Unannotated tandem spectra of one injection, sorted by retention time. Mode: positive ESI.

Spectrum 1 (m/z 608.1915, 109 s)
134.033 Th, 21
266.075 Th, 100
365.106 Th, 58

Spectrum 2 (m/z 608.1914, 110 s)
134.033 Th, 19
266.075 Th, 100
365.106 Th, 96

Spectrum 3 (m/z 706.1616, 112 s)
173.961 Th, 5
215.972 Th, 5
233.982 Th, 33
259.998 Th, 11
261.006 Th, 9
275.992 Th, 20
294.004 Th, 100
321.026 Th, 17
321.999 Th, 6
325.994 Th, 10
379.033 Th, 6
380.039 Th, 15
440.061 Th, 53
472.052 Th, 8

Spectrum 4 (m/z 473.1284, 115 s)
86.097 Th, 3
149.021 Th, 2
175.119 Th, 2
347.095 Th, 39
473.126 Th, 100

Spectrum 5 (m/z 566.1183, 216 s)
219.018 Th, 5
234.992 Th, 7
253.002 Th, 15
271.013 Th, 6
277.002 Th, 6
361.022 Th, 5
379.033 Th, 12
415.054 Th, 7
525.094 Th, 32
543.103 Th, 100

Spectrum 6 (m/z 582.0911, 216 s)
250.964 Th, 41
268.974 Th, 18
292.974 Th, 41
304.974 Th, 55
306.990 Th, 50
316.975 Th, 37
318.990 Th, 100
342.992 Th, 17
395.006 Th, 86
455.027 Th, 21
469.045 Th, 38
479.027 Th, 25
541.065 Th, 59
559.075 Th, 32

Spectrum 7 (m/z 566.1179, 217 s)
219.018 Th, 7
234.992 Th, 8
253.002 Th, 17
277.001 Th, 5
361.024 Th, 5
379.034 Th, 11
415.054 Th, 5
525.092 Th, 28
543.103 Th, 100

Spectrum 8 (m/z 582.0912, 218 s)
250.963 Th, 41
292.974 Th, 51
304.975 Th, 48
306.990 Th, 42
316.975 Th, 36
318.990 Th, 81
328.974 Th, 21
334.986 Th, 20
342.991 Th, 22
395.006 Th, 100
469.046 Th, 40
479.028 Th, 25
541.064 Th, 71
559.072 Th, 44

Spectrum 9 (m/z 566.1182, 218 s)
94.991 Th, 4
173.176 Th, 5
234.992 Th, 8
253.002 Th, 15
306.695 Th, 5
379.036 Th, 6
525.091 Th, 26
543.103 Th, 100

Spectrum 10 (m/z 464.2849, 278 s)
287.055 Th, 42
288.058 Th, 100

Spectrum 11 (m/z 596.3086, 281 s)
85.029 Th, 5
127.087 Th, 7
136.076 Th, 5
155.082 Th, 21
249.160 Th, 5
263.139 Th, 36
287.055 Th, 86
288.059 Th, 100
320.161 Th, 48
449.110 Th, 9
450.112 Th, 32
596.312 Th, 16

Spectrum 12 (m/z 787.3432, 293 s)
293.106 Th, 35
311.117 Th, 12
413.149 Th, 100
431.159 Th, 19

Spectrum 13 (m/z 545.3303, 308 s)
365.267 Th, 1
399.199 Th, 14
515.321 Th, 1
545.331 Th, 100

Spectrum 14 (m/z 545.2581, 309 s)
399.199 Th, 20
545.257 Th, 100

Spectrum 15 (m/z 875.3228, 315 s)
65.968 Th, 5
148.173 Th, 7
169.196 Th, 6
319.176 Th, 7
371.138 Th, 45
389.148 Th, 100
413.148 Th, 47
431.160 Th, 79
457.137 Th, 24
473.170 Th, 11
588.183 Th, 8
857.513 Th, 7

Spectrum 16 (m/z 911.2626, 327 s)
120.903 Th, 6
177.055 Th, 6
260.969 Th, 7
277.052 Th, 100
278.059 Th, 7
279.068 Th, 17
289.052 Th, 10
295.062 Th, 8
307.063 Th, 27
337.072 Th, 39
349.072 Th, 28
397.095 Th, 57
483.094 Th, 67
543.111 Th, 6

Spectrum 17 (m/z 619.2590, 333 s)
75.954 Th, 3
125.847 Th, 3
136.864 Th, 3
175.062 Th, 3
177.054 Th, 3
218.153 Th, 3
371.209 Th, 3
445.128 Th, 6
475.214 Th, 4
492.196 Th, 3
507.134 Th, 13
543.856 Th, 3
557.254 Th, 12
619.257 Th, 100

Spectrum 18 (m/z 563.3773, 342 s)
131.107 Th, 5
161.060 Th, 6
177.088 Th, 94
193.120 Th, 9
207.099 Th, 100
223.131 Th, 50
253.141 Th, 71
283.152 Th, 23
297.186 Th, 13
299.182 Th, 5
315.195 Th, 9
329.193 Th, 12
333.985 Th, 5
519.242 Th, 39

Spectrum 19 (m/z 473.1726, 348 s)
136.076 Th, 12
219.017 Th, 6
234.076 Th, 7
253.032 Th, 6
309.124 Th, 6
329.127 Th, 27
337.117 Th, 7
347.138 Th, 100
370.153 Th, 6
371.138 Th, 9
389.149 Th, 31
413.149 Th, 17
441.131 Th, 12
473.178 Th, 74

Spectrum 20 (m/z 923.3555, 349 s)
174.969 Th, 41
216.980 Th, 65
234.990 Th, 26
258.990 Th, 32
277.001 Th, 44
285.079 Th, 78
295.012 Th, 17
318.002 Th, 17
319.010 Th, 25
327.089 Th, 17
345.099 Th, 70
387.110 Th, 100
429.121 Th, 57
489.142 Th, 18

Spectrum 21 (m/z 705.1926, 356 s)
219.017 Th, 5
353.127 Th, 83
371.138 Th, 8
395.138 Th, 100
439.127 Th, 14

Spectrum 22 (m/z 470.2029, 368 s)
137.060 Th, 25
151.075 Th, 12
161.060 Th, 38
185.044 Th, 7
193.087 Th, 6
207.103 Th, 12
215.055 Th, 15
257.066 Th, 7
271.081 Th, 100
294.978 Th, 25
312.986 Th, 68
319.080 Th, 6
330.997 Th, 7
343.081 Th, 13

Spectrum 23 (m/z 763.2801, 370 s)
163.039 Th, 4
233.006 Th, 98
249.037 Th, 24
297.167 Th, 5
333.993 Th, 5
334.027 Th, 6
357.189 Th, 4
367.079 Th, 33
385.091 Th, 7
401.178 Th, 100
719.420 Th, 5

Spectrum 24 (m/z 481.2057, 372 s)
198.841 Th, 2
333.986 Th, 5
334.026 Th, 4
375.011 Th, 2
381.067 Th, 2
389.032 Th, 22
407.043 Th, 16
417.027 Th, 40
417.078 Th, 3
435.036 Th, 12
437.215 Th, 15
440.045 Th, 6
458.055 Th, 3
481.205 Th, 100

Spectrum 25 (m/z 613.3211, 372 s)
51.911 Th, 4
67.046 Th, 4
139.854 Th, 4
290.972 Th, 5
334.013 Th, 18
391.746 Th, 5
437.087 Th, 9
527.317 Th, 6
569.328 Th, 51
595.307 Th, 9
613.320 Th, 100

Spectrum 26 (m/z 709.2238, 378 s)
173.012 Th, 7
201.007 Th, 5
244.997 Th, 9
357.158 Th, 20
375.169 Th, 90
399.169 Th, 31
417.180 Th, 100
431.198 Th, 7
440.195 Th, 8
443.159 Th, 49
459.188 Th, 21
461.170 Th, 19
473.207 Th, 7
485.170 Th, 4

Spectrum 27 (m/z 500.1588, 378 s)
83.086 Th, 16
174.969 Th, 89
200.949 Th, 39
216.979 Th, 23
218.958 Th, 17
234.990 Th, 55
242.959 Th, 23
260.969 Th, 100
278.981 Th, 17
320.990 Th, 34
355.120 Th, 15
373.131 Th, 44
391.142 Th, 67
459.132 Th, 52

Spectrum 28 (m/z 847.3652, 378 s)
357.158 Th, 19
375.169 Th, 100
399.169 Th, 29
415.300 Th, 4
417.180 Th, 75
441.180 Th, 4
443.158 Th, 28
459.190 Th, 15
461.172 Th, 5
747.226 Th, 6

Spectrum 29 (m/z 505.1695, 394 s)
205.011 Th, 100
334.034 Th, 7
339.105 Th, 71
487.153 Th, 11
505.169 Th, 28

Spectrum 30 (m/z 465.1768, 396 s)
109.102 Th, 6
189.128 Th, 7
191.070 Th, 100
285.223 Th, 6
287.056 Th, 25
288.059 Th, 22
289.061 Th, 57
303.087 Th, 5
303.231 Th, 9
315.014 Th, 4
334.027 Th, 16
345.097 Th, 7
373.092 Th, 13
381.220 Th, 5

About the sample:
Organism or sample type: Mentha x piperita
Mass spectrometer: Orbitrap Fusion
Run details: material: leaf; setting: botanical garden, adult live plants
Data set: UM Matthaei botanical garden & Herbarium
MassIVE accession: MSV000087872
